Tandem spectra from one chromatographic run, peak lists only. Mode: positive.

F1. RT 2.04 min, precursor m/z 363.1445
[84.088, 2];
[86.042, 8];
[110.079, 5];
[111.061, 2];
[113.077, 3];
[132.086, 2];
[150.060, 7];
[164.040, 2];
[176.078, 3];
[205.102, 4];
[232.111, 3];
[260.108, 29];
[261.111, 4];
[276.101, 4];
[278.118, 42];
[279.122, 2];
[280.124, 2];
[304.097, 100];
[305.100, 11];
[337.210, 3]

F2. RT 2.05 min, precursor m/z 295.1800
[70.072, 17];
[84.087, 9];
[86.104, 8];
[88.084, 8];
[107.056, 100];
[108.057, 11];
[112.093, 18];
[113.077, 10];
[120.087, 13];
[121.035, 31];
[121.071, 10];
[129.118, 14];
[130.098, 7];
[136.081, 7];
[148.010, 8];
[206.123, 28];
[207.122, 7];
[210.118, 6];
[218.122, 27];
[236.135, 6];
[250.944, 7];
[258.152, 7];
[258.969, 7];
[261.126, 13];
[276.999, 16];
[277.171, 22];
[278.179, 7];
[295.180, 74]

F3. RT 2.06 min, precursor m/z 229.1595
[69.079, 10];
[70.074, 26];
[84.089, 8];
[86.104, 66];
[110.079, 9];
[116.077, 100];
[121.040, 4];
[128.075, 4];
[136.048, 5];
[174.990, 12];
[175.989, 6];
[176.985, 4];
[185.970, 4];
[191.946, 5];
[200.952, 8];
[203.943, 5];
[212.927, 4]

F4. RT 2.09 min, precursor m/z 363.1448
[84.052, 2];
[86.042, 15];
[110.079, 5];
[111.062, 5];
[113.080, 5];
[150.061, 4];
[156.084, 2];
[164.040, 2];
[176.076, 4];
[188.077, 3];
[205.102, 2];
[219.081, 2];
[232.112, 6];
[233.099, 3];
[260.106, 29];
[261.108, 5];
[276.101, 4];
[278.118, 42];
[279.121, 5];
[304.097, 100];
[305.099, 13]

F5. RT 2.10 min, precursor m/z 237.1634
[84.089, 9];
[86.104, 11];
[107.056, 5];
[110.079, 7];
[121.073, 5];
[130.073, 5];
[141.108, 4];
[149.070, 4];
[149.116, 4];
[168.980, 4];
[169.939, 5];
[170.068, 6];
[174.991, 4];
[175.126, 10];
[183.918, 9];
[185.931, 4];
[186.132, 4];
[186.941, 7];
[198.934, 11];
[200.937, 5];
[203.942, 5];
[208.932, 4];
[212.969, 4];
[213.925, 7];
[216.945, 17];
[231.026, 5];
[234.956, 100];
[235.143, 4]

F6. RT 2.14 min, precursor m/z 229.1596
[69.076, 5];
[70.074, 34];
[71.077, 3];
[72.090, 3];
[84.089, 2];
[86.104, 64];
[87.106, 4];
[93.052, 4];
[98.068, 3];
[110.078, 13];
[114.060, 2];
[116.077, 100];
[117.081, 8];
[130.071, 4];
[140.975, 3];
[158.100, 3];
[170.101, 2];
[175.121, 3];
[176.990, 4];
[182.126, 8]

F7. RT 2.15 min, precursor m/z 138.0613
[78.042, 28];
[79.049, 25];
[80.058, 5];
[96.052, 23];
[108.051, 12];
[109.057, 4];
[110.067, 3];
[124.047, 8];
[138.062, 100]

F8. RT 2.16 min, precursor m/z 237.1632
[84.087, 4];
[86.104, 13];
[93.077, 4];
[107.055, 7];
[110.075, 5];
[120.091, 5];
[127.093, 4];
[130.068, 5];
[130.093, 19];
[132.088, 5];
[135.086, 8];
[141.109, 8];
[149.069, 7];
[159.096, 8];
[168.932, 5];
[168.981, 5];
[174.990, 7];
[175.127, 11];
[176.127, 4];
[183.917, 8];
[186.940, 6];
[198.937, 14];
[201.931, 4];
[203.942, 11];
[213.931, 4];
[216.945, 14];
[234.956, 100];
[237.164, 5]

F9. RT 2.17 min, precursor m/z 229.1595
[69.078, 2];
[70.074, 32];
[86.104, 79];
[87.106, 3];
[110.077, 6];
[116.077, 100];
[117.080, 4];
[130.072, 2];
[152.959, 2];
[156.980, 2];
[158.095, 2];
[167.102, 4];
[175.989, 2];
[182.126, 2];
[200.951, 3]

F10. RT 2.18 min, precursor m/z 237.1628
[72.090, 4];
[84.088, 14];
[86.104, 7];
[87.064, 4];
[91.063, 4];
[107.057, 8];
[110.077, 5];
[114.098, 4];
[116.078, 7];
[120.087, 7];
[124.081, 7];
[127.092, 8];
[130.092, 11];
[135.087, 7];
[141.104, 5];
[147.118, 7];
[153.098, 4];
[159.115, 4];
[168.931, 6];
[169.939, 12];
[174.990, 5];
[175.124, 10];
[186.128, 4];
[186.943, 5];
[198.936, 20];
[203.945, 5];
[216.947, 18];
[234.957, 100]

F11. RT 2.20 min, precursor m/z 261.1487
[84.052, 100];
[84.089, 12];
[85.057, 7];
[86.067, 7];
[86.104, 80];
[91.061, 7];
[98.980, 7];
[120.088, 11];
[130.058, 14];
[130.092, 7];
[132.109, 20];
[136.082, 16];
[142.057, 28];
[152.113, 8];
[169.093, 13];
[174.992, 7];
[198.118, 29];
[212.923, 7];
[216.947, 8];
[217.947, 7];
[230.936, 9];
[231.017, 7];
[233.097, 6];
[234.956, 23];
[235.956, 18];
[236.958, 8];
[244.941, 15];
[248.944, 9]

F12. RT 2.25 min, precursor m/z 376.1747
[70.073, 7];
[84.052, 32];
[85.036, 6];
[86.104, 23];
[88.047, 25];
[102.061, 47];
[115.059, 7];
[132.108, 43];
[136.047, 13];
[136.082, 9];
[139.056, 12];
[141.108, 12];
[153.073, 8];
[154.056, 23];
[157.068, 22];
[166.090, 7];
[172.065, 27];
[181.066, 78];
[182.046, 7];
[182.070, 11];
[197.133, 7];
[199.076, 34];
[200.059, 8];
[201.131, 12];
[217.087, 100];
[218.089, 7];
[243.137, 20];
[245.077, 9]

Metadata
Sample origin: Mus musculus
Instrument: impact
Treatment: uninfected control
Extract: 50% methanol
Latitude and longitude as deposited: 32.84 N, 117.26 W
Infection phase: post
Method: LC-MS C18 positive ESI, maXis Impact
Health: healthy
Time: day 10 post-infection
Material: feces
Accession: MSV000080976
